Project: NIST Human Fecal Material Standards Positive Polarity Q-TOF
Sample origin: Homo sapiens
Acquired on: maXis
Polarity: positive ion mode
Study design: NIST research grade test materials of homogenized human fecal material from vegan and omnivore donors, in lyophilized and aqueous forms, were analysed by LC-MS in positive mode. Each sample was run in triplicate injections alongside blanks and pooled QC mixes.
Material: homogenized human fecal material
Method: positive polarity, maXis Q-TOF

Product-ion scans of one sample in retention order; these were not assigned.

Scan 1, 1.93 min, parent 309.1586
peakList = [(84.0794, 941), (104.1063, 800), (110.0706, 472), (120.0824, 742), (129.0254, 3384), (129.1012, 980), (130.0259, 550), (130.0849, 709), (139.0411, 577), (146.0365, 1343), (151.0396, 2979), (160.0531, 595), (169.0494, 748), (173.0518, 1887), (181.0500, 6553), (215.0664, 445), (220.0347, 619), (225.0760, 7588), (226.0801, 820), (231.0667, 3098), (232.0708, 628), (242.0565, 721), (260.0671, 2031), (263.0702, 538), (275.0576, 478), (275.0917, 10000), (276.0965, 1733), (280.1243, 841)]

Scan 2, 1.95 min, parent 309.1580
peakList = [(73.0274, 446), (84.0795, 625), (86.0960, 522), (110.0708, 467), (126.0687, 519), (129.0262, 3328), (129.1024, 458), (139.0376, 552), (146.0376, 566), (151.0393, 2649), (154.0518, 496), (160.0521, 522), (169.0523, 833), (173.0519, 2056), (181.0497, 6982), (182.0538, 771), (198.0592, 465), (203.0335, 470), (220.0378, 465), (225.0761, 6396), (226.0773, 1199), (231.0663, 2949), (242.0551, 923), (260.0680, 1884), (263.0720, 477), (275.0919, 10000), (276.0943, 1666), (280.1264, 621)]

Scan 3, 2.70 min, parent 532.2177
peakList = [(86.0957, 486), (110.0709, 380), (120.0802, 321), (129.1014, 436), (136.0751, 433), (143.0343, 306), (173.1289, 489), (201.1243, 381), (215.1383, 470), (231.0648, 425), (265.0863, 457), (275.0910, 1037), (293.0797, 355), (297.1141, 539), (325.1082, 526), (342.1098, 625), (473.1436, 10000), (474.1464, 2922), (475.1494, 595), (532.2158, 948)]

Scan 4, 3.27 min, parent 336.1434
peakList = [(120.0800, 304), (124.0750, 1404), (126.0896, 443), (136.0754, 4292), (164.0712, 10000), (165.0736, 775), (180.1017, 554), (182.0811, 1750)]

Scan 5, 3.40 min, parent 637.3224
peakList = [(343.1655, 4343), (344.1731, 10000), (345.1766, 2134), (469.2571, 1997), (470.2612, 707), (512.2388, 1398), (513.2427, 442), (637.3229, 4031)]

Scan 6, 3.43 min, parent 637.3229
peakList = [(180.1018, 503), (343.1656, 4500), (344.1731, 10000), (345.1767, 2458), (468.2478, 315), (469.2562, 2225), (470.2606, 638), (512.2398, 1473), (513.2426, 531), (637.3225, 4224)]

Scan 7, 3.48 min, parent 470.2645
peakList = [(110.0712, 344), (126.0913, 515), (156.0766, 816), (166.0867, 1096), (180.1024, 916), (182.0932, 328), (285.1605, 806), (343.1651, 378), (344.1728, 2396), (345.1811, 10000), (346.1844, 2484), (347.1807, 334), (468.3029, 311), (470.2646, 5317)]

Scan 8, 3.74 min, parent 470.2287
peakList = [(180.1026, 2688), (181.1049, 309), (345.1451, 10000), (346.1477, 2299), (347.1562, 475)]

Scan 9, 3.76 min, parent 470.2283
peakList = [(180.1021, 1564), (345.1450, 10000), (346.1482, 2317), (347.1541, 417)]

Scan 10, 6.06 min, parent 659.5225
peakList = [(323.2564, 1254), (359.2563, 10000), (360.2596, 2539), (361.2637, 332)]

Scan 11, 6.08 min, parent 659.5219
peakList = [(323.2562, 1219), (359.2561, 10000), (360.2592, 2505), (361.2643, 368)]

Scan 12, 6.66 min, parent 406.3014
peakList = [(151.0741, 406), (337.2006, 303), (345.2817, 334), (349.1549, 406), (403.2819, 4224), (404.2852, 10000), (406.2993, 3992)]

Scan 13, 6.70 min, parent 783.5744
peakList = [(401.2664, 1630), (402.2697, 440), (403.2822, 10000), (404.2854, 2632), (405.2912, 525)]

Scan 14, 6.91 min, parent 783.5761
peakList = [(401.2663, 1270), (402.2697, 361), (403.2820, 10000), (404.2855, 2646), (405.2910, 503)]

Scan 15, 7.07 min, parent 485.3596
peakList = [(123.0405, 311), (138.0618, 236), (163.0756, 239), (179.0672, 409), (181.0825, 239), (209.0785, 228), (227.1028, 464), (237.1079, 677), (239.0864, 231), (265.1021, 222), (265.1756, 259), (311.1516, 259), (327.2260, 438), (328.2381, 219), (415.2825, 265), (467.3472, 415), (482.2607, 236), (482.3670, 1168), (483.2447, 346), (483.3492, 2588), (483.3756, 2211), (485.3595, 10000)]

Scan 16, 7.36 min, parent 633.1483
peakList = [(158.9635, 225), (223.0653, 801), (224.0656, 391), (225.0587, 385), (226.9526, 428), (227.0405, 240), (266.9978, 181), (283.0507, 286), (285.0108, 422), (286.0090, 194), (287.0084, 406), (297.0807, 135), (299.0622, 472), (300.0610, 386), (301.0588, 493), (329.2441, 199), (355.0709, 756), (356.0710, 516), (357.0695, 1361), (358.0713, 245), (361.0281, 297), (362.0361, 215), (373.1013, 146), (630.4709, 203), (631.4149, 153), (631.4590, 269), (631.4919, 351), (633.1497, 10000)]

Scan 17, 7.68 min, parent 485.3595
peakList = [(158.9657, 203), (216.9260, 164), (226.9503, 199), (415.2812, 134), (437.2656, 182), (483.2649, 125), (483.3492, 182), (485.3592, 10000)]

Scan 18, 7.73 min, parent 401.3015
peakList = [(399.3081, 2512), (401.2972, 10000)]

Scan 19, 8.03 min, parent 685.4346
peakList = [(123.0415, 57), (200.9527, 115), (216.9236, 100), (218.9190, 64), (226.9534, 162), (309.1638, 59), (345.2420, 170), (415.3139, 72), (481.2089, 59), (683.1160, 99), (683.4448, 111), (683.4877, 99), (683.5508, 113), (683.6192, 122), (685.4348, 10000)]

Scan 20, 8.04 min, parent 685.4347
peakList = [(158.9639, 74), (216.9208, 86), (226.9537, 56), (345.2389, 137), (415.3186, 65), (481.2118, 59), (683.4523, 76), (683.6266, 106), (685.4365, 10000)]

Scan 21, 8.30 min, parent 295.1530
peakList = [(90.9755, 10000), (158.9636, 2284), (179.0670, 1183), (235.0940, 646), (237.1101, 2482), (254.2799, 632), (293.1365, 578), (293.2228, 537)]

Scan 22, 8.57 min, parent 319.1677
peakList = [(184.8888, 1525), (213.1200, 1284), (214.1192, 964), (237.1149, 1221), (278.1389, 477), (319.1656, 10000)]

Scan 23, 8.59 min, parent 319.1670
peakList = [(184.8896, 897), (213.1139, 1119), (237.1118, 473), (261.1171, 290), (278.1409, 387), (302.1445, 523), (319.1678, 10000)]
